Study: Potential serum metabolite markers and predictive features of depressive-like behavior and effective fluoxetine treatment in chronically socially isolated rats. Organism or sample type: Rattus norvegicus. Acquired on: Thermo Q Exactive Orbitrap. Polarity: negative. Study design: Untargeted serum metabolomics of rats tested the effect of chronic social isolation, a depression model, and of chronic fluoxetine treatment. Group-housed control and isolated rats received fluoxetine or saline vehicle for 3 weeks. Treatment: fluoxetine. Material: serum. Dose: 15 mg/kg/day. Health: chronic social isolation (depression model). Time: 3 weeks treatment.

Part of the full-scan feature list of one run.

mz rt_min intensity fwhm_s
159.8704 6.00 1.1e4 60
197.0074 6.00 9.0e3 27
191.0107 6.00 8.4e3 50
273.9787 6.00 8.2e3 33
112.9870 6.05 5.3e5 17
473.1452 6.05 3.8e5 13
144.0466 6.05 3.2e5 17
203.0376 6.05 1.8e5 53
280.0785 6.05 1.2e5 17
83.0255 6.05 9.2e4 155
243.9681 6.05 9.2e4 63
137.0368 6.05 6.3e4 17
315.0836 6.05 4.6e4 17
219.0322 6.05 4.2e4 53
347.0986 6.05 4.1e4 13
155.0031 6.05 3.0e4 13
253.0600 6.05 2.9e4 13
393.1152 6.05 2.5e4 20
261.0728 6.05 2.4e4 33
233.0476 6.05 2.4e4 40
601.2651 6.05 1.7e4 20
389.1614 6.05 1.6e4 13
250.0754 6.05 1.6e4 17
94.9728 6.05 1.2e4 56
191.9948 6.05 1.1e4 30
137.9878 6.05 1.0e4 20
367.0514 6.05 1.0e4 30
294.1558 6.05 9.9e3 23
172.0626 6.05 8.4e3 46
137.0004 6.05 8.3e3 23
92.0367 6.05 8.3e3 20
172.0990 6.11 4.2e5 17
585.2877 6.11 4.0e5 13
280.0860 6.11 3.9e5 13
248.1504 6.11 2.5e5 17
328.1168 6.11 2.2e5 20
301.0564 6.11 1.9e5 33
510.2303 6.11 1.4e5 13
299.1572 6.11 1.4e5 17
468.1720 6.11 1.3e5 20
393.0367 6.11 1.3e5 17
152.1092 6.11 8.5e4 20
398.1666 6.11 8.4e4 17
115.0778 6.11 6.6e4 20
350.1278 6.11 5.5e4 20
390.1578 6.11 4.1e4 20
607.2699 6.11 3.4e4 13
594.2045 6.11 3.3e4 17
130.0885 6.11 3.1e4 17
412.1825 6.11 2.9e4 20
236.0603 6.11 2.9e4 27
454.0446 6.11 2.6e4 23
181.0185 6.11 2.6e4 36
360.1278 6.11 2.5e4 17
392.0655 6.11 2.5e4 13
140.1093 6.11 2.4e4 23
110.0988 6.11 2.2e4 27
199.0734 6.11 2.2e4 17
173.0940 6.11 2.1e4 20
456.0413 6.11 2.1e4 33
194.1194 6.11 1.9e4 23
179.1160 6.11 1.9e4 13
317.0080 6.11 1.5e4 13
416.1231 6.11 1.4e4 17
304.0858 6.11 1.3e4 20
420.1688 6.11 1.1e4 17
115.0161 6.11 1.1e4 43
168.0310 6.11 9.0e3 30
111.0102 6.11 8.0e3 23
447.1341 6.17 1.9e5 17
246.9919 6.17 1.8e5 13
510.2525 6.17 5.5e4 17
377.1177 6.17 5.3e4 23
362.1532 6.17 3.4e4 20
406.1528 6.17 2.6e4 20
350.0988 6.17 2.1e4 20
124.0417 6.17 1.8e4 17
285.0549 6.17 1.7e4 13
329.9686 6.17 1.5e4 56
395.0322 6.17 1.4e4 13
294.6194 6.17 1.3e4 13
420.1489 6.17 1.1e4 13
426.1620 6.17 1.1e4 13
286.0027 6.22 3.4e5 13
268.0495 6.22 6.3e4 10
288.1088 6.22 6.1e4 20
294.0653 6.22 6.1e4 13
89.0479 6.22 5.9e4 23
318.0653 6.22 2.8e4 23
206.0134 6.22 1.8e4 30
284.0622 6.22 1.4e4 13
204.0409 6.22 1.3e4 56
87.0067 6.22 1.2e4 30
98.0257 6.22 1.1e4 17
98.9079 6.22 1.0e4 53
171.9480 6.22 7.9e3 46
247.0030 6.28 1.1e5 17
109.0308 6.28 9.9e4 17
153.0205 6.28 8.9e4 13
146.9671 6.28 6.7e4 40
250.0642 6.28 5.4e4 13
364.0523 6.28 1.6e4 30
156.0062 6.28 1.2e4 63
175.0194 6.28 1.1e4 23
150.9926 6.28 7.4e3 27
278.0702 6.33 3.0e5 13
187.0427 6.33 1.5e5 66
322.0964 6.33 3.7e4 23
738.5080 6.33 3.5e4 17
89.0017 6.33 3.5e4 33
293.6299 6.33 2.7e4 17
115.0221 6.33 2.4e4 76
189.9977 6.33 2.2e4 109
173.0827 6.33 2.2e4 40
723.4972 6.33 2.0e4 40
89.0420 6.33 1.8e4 17
118.0173 6.33 1.2e4 103
193.8161 6.33 1.0e4 13
197.8086 6.39 2.1e5 23
195.8115 6.39 1.6e5 26
75.0089 6.39 1.5e5 27
346.1076 6.39 8.5e4 13
187.8617 6.39 6.4e4 36
108.0229 6.39 2.8e4 13
160.0262 6.39 2.8e4 23
229.0833 6.39 2.2e4 17
740.5225 6.39 1.2e4 13
358.1620 6.39 1.0e4 17
164.0476 6.39 9.6e3 40
395.0803 6.44 1.2e5 13
89.0024 6.44 6.6e4 20
255.8221 6.44 2.3e4 30
201.8029 6.44 2.0e4 20
379.0128 6.50 4.1e5 20
212.0417 6.50 1.6e5 10
185.0230 6.50 1.3e5 13
313.0929 6.50 7.9e4 10
247.0632 6.50 5.8e4 10
89.0342 6.50 3.9e4 60
89.0155 6.50 3.6e4 20
714.5084 6.50 1.6e4 13
103.0411 6.55 4.3e5 16
453.0955 6.55 2.6e5 13
480.1143 6.55 2.3e5 10
116.9299 6.55 2.1e5 70
230.9971 6.55 1.3e5 20
74.0249 6.55 1.0e5 10
236.0485 6.55 9.1e4 13
117.0319 6.55 4.7e4 13
206.0862 6.55 3.4e4 16
671.4658 6.55 3.2e4 30
172.8309 6.55 3.0e4 13
257.8193 6.55 2.9e4 30
133.9930 6.55 2.3e4 16
173.0465 6.55 2.0e4 30
165.9068 6.55 1.9e4 43
229.9526 6.55 1.2e4 73
337.0387 6.61 5.1e5 13
207.9946 6.61 4.6e5 10
164.0589 6.61 3.9e5 13
289.0385 6.61 3.3e5 10
228.0102 6.61 3.0e5 13
433.1138 6.61 2.7e5 13
581.1874 6.61 2.7e5 13
246.0077 6.61 2.5e5 10
173.9983 6.61 2.3e5 13
279.6141 6.61 2.3e5 13
203.0680 6.61 2.2e5 13
207.0515 6.61 1.7e5 20
231.9319 6.61 1.7e5 70
512.2682 6.61 1.6e5 13
168.0166 6.61 1.4e5 10
280.6221 6.61 1.4e5 13
191.0205 6.61 1.3e5 20
214.9744 6.61 1.3e5 13
221.0670 6.61 1.2e5 16
380.1747 6.61 1.2e5 16
173.0575 6.61 1.2e5 16
261.0785 6.61 1.0e5 16
264.0545 6.61 9.9e4 13
278.6063 6.61 8.4e4 16
253.0354 6.61 7.9e4 16
277.0734 6.61 6.7e4 23
130.0885 6.61 6.1e4 16
268.0377 6.61 5.9e4 10
279.1081 6.61 5.8e4 16
349.0021 6.61 5.8e4 13
306.1014 6.61 5.6e4 16
217.0299 6.61 5.5e4 20
170.8341 6.61 5.4e4 16
345.0399 6.61 5.1e4 13
148.0345 6.61 5.0e4 20
313.1140 6.61 4.7e4 13
428.9591 6.61 4.6e4 13
167.0392 6.61 4.5e4 13
323.9025 6.61 4.1e4 13
218.0674 6.61 4.0e4 43
311.1686 6.61 3.9e4 16
174.0415 6.61 3.9e4 16
348.1121 6.61 3.5e4 36
321.1188 6.61 3.5e4 13
309.1739 6.61 3.4e4 16
168.8372 6.61 3.4e4 16
212.0029 6.61 3.2e4 16
126.9063 6.61 3.0e4 23
96.9610 6.61 3.0e4 26
159.0309 6.61 2.8e4 16
204.9447 6.61 2.7e4 16
136.9924 6.61 2.7e4 23
191.0569 6.61 2.5e4 33
352.1434 6.61 2.4e4 20
126.0209 6.61 2.3e4 116
189.9323 6.61 2.2e4 26
204.0883 6.61 2.2e4 30
114.9354 6.61 2.1e4 20
243.0276 6.61 2.1e4 13
122.8996 6.61 2.0e4 26
112.0180 6.61 2.0e4 20
216.0518 6.61 1.9e4 13
297.0549 6.61 1.8e4 16
143.0360 6.61 1.8e4 36
416.9952 6.61 1.7e4 26
275.0707 6.61 1.6e4 16
69.0346 6.61 1.4e4 26
222.0809 6.66 4.3e5 13
129.0570 6.66 3.0e5 40
269.0876 6.66 2.9e5 16
164.0397 6.66 2.3e5 13
118.9054 6.66 2.3e5 129
162.8401 6.66 2.3e5 26
356.0985 6.66 2.2e5 13
160.8430 6.66 2.2e5 26
116.9085 6.66 2.1e5 110
215.0333 6.66 2.0e5 23
113.0258 6.66 1.6e5 23
157.0264 6.66 1.5e5 16
251.0772 6.66 1.4e5 16
157.0154 6.66 1.4e5 20
283.1034 6.66 9.9e4 13
190.9292 6.66 7.7e4 16
160.8979 6.66 7.6e4 23
265.1477 6.66 7.6e4 16
164.8370 6.66 7.5e4 23
115.0050 6.66 7.1e4 23
110.9771 6.66 7.0e4 16
300.0393 6.66 6.8e4 13
291.1085 6.66 6.5e4 16
324.9651 6.66 6.4e4 13
145.0517 6.66 6.3e4 40
325.1841 6.66 6.3e4 16
391.0881 6.66 5.9e4 16
189.0413 6.66 5.3e4 13
146.0470 6.66 5.3e4 23
231.0456 6.66 5.3e4 13
117.9300 6.66 5.0e4 20
102.9579 6.66 4.9e4 16
280.0855 6.66 4.8e4 16
63.9925 6.66 4.6e4 23
263.0230 6.66 4.6e4 13
378.1591 6.66 4.5e4 20
414.0320 6.66 4.3e4 13
202.0727 6.66 4.3e4 13
119.9482 6.66 4.2e4 20
157.0126 6.66 3.8e4 20
339.1998 6.66 3.8e4 20
310.0964 6.66 3.6e4 20
205.0360 6.66 3.6e4 23
361.1502 6.66 3.5e4 13
85.0299 6.66 3.1e4 26
201.0232 6.66 3.0e4 13
88.0046 6.66 3.0e4 30
144.9605 6.66 3.0e4 20
62.9853 6.66 2.8e4 16
164.8919 6.66 2.8e4 16
175.0177 6.66 2.7e4 26
129.9769 6.66 2.7e4 20
172.0261 6.66 2.7e4 16
353.2001 6.66 2.4e4 13
297.1528 6.66 2.3e4 16
219.0513 6.66 2.2e4 30
301.9465 6.66 2.2e4 26
135.0309 6.66 2.1e4 33
276.0770 6.66 2.0e4 23
200.0570 6.66 1.9e4 16
139.0161 6.66 1.9e4 73
207.0047 6.66 1.8e4 26
137.9877 6.66 1.8e4 13
116.0729 6.66 1.8e4 23
158.8477 6.66 1.7e4 20
320.0807 6.66 1.4e4 43
92.0351 6.72 4.6e5 60
86.0002 6.72 3.5e5 79
808.5503 6.72 2.2e5 16
229.0485 6.72 1.7e5 20
168.0344 6.72 1.4e5 13
173.0939 6.72 1.0e5 13
168.9821 6.72 9.2e4 23
425.1473 6.72 7.4e4 13
243.0180 6.72 6.8e4 20
336.1120 6.72 6.7e4 16
192.0345 6.72 6.4e4 23
806.5345 6.72 6.2e4 23
793.5590 6.72 5.1e4 13
820.5865 6.72 4.6e4 13
163.9093 6.72 4.2e4 33
93.0101 6.72 4.2e4 53
141.8691 6.72 3.3e4 36
240.9791 6.72 3.2e4 50
175.0619 6.72 2.9e4 26
140.0113 6.72 2.8e4 23
92.9286 6.72 2.5e4 20
214.8806 6.72 2.5e4 33
143.8662 6.72 2.4e4 33
69.0094 6.72 2.0e4 109
279.0945 6.77 6.1e4 13
189.8588 6.77 4.5e4 13
99.9267 6.77 3.5e4 129
247.0827 6.77 2.9e4 23
291.0892 6.77 2.9e4 20
774.5447 6.83 1.8e5 10
187.0427 6.83 1.7e5 13
203.0375 6.83 1.7e5 13
784.5498 6.83 1.4e5 13
178.8812 6.83 1.3e5 13
193.0722 6.83 1.1e5 23
182.9975 6.83 9.1e4 13
326.0880 6.83 8.2e4 10
780.5191 6.83 7.9e4 23
197.0673 6.83 6.9e4 10
756.5197 6.83 6.2e4 10
239.0777 6.83 5.4e4 26
138.0320 6.83 5.0e4 50
256.0675 6.83 4.4e4 17
806.6061 6.83 4.1e4 13
783.5373 6.83 4.0e4 27
186.0463 6.83 3.6e4 10
217.0527 6.83 3.3e4 10
115.0221 6.83 3.0e4 13
219.0321 6.83 2.7e4 13
259.9628 6.83 2.4e4 93
157.0516 6.83 1.1e4 37
119.0263 6.83 1.1e4 20
266.0702 6.88 4.1e5 13
750.5447 6.88 4.0e5 13
278.1243 6.88 4.0e5 17
748.5293 6.88 3.0e5 13
778.5758 6.88 1.9e5 13
238.0757 6.88 1.2e5 13
341.1199 6.88 1.1e5 13
158.0832 6.88 8.2e4 24
151.0622 6.88 7.6e4 13
293.1755 6.88 6.6e4 44
234.1349 6.88 3.2e4 10
202.0411 6.88 3.1e4 13
305.0813 6.88 1.8e4 17
314.1010 6.88 1.7e4 13
350.0008 6.88 1.5e4 13
883.5348 6.94 1.6e5 17
722.5134 6.94 1.1e5 14
179.0027 6.94 8.8e4 14
445.0775 6.94 8.3e4 14
373.0345 6.94 6.0e4 17
394.1538 6.94 4.8e4 20
881.5187 6.94 2.8e4 14
89.0418 6.94 1.7e4 40
766.5399 7.00 5.4e5 14
173.9982 7.00 1.5e5 14
871.5345 7.00 1.3e5 14
764.5239 7.00 9.9e4 14
762.5082 7.00 7.8e4 14
214.9744 7.00 7.7e4 14
98.3982 7.00 7.4e4 10
428.9591 7.00 4.3e4 14
392.1382 7.00 3.0e4 27
98.5098 7.00 2.7e4 14
254.0725 7.00 2.5e4 17
217.9768 7.00 2.1e4 106
199.9699 7.00 1.7e4 14
125.0256 7.00 8.3e3 27
738.5083 7.05 2.8e5 14
740.5231 7.05 2.2e5 10
509.2884 7.05 7.4e4 14
752.5598 7.05 7.4e4 10
780.5908 7.05 6.6e4 14
295.0127 7.05 5.5e4 24
847.5353 7.05 4.7e4 14
724.5274 7.05 4.6e4 14
165.0202 7.05 2.7e4 14
369.0827 7.05 2.5e4 14
135.0308 7.05 2.0e4 27
808.6230 7.05 2.0e4 27
795.5740 7.05 1.4e4 30
308.0807 7.05 1.2e4 24
156.0676 7.05 9.7e3 34
149.0254 7.05 9.4e3 47
714.5081 7.11 5.4e5 10
873.5129 7.11 1.5e5 10
338.0880 7.11 1.5e5 20
276.0544 7.11 1.1e5 17
268.9971 7.11 9.1e4 14
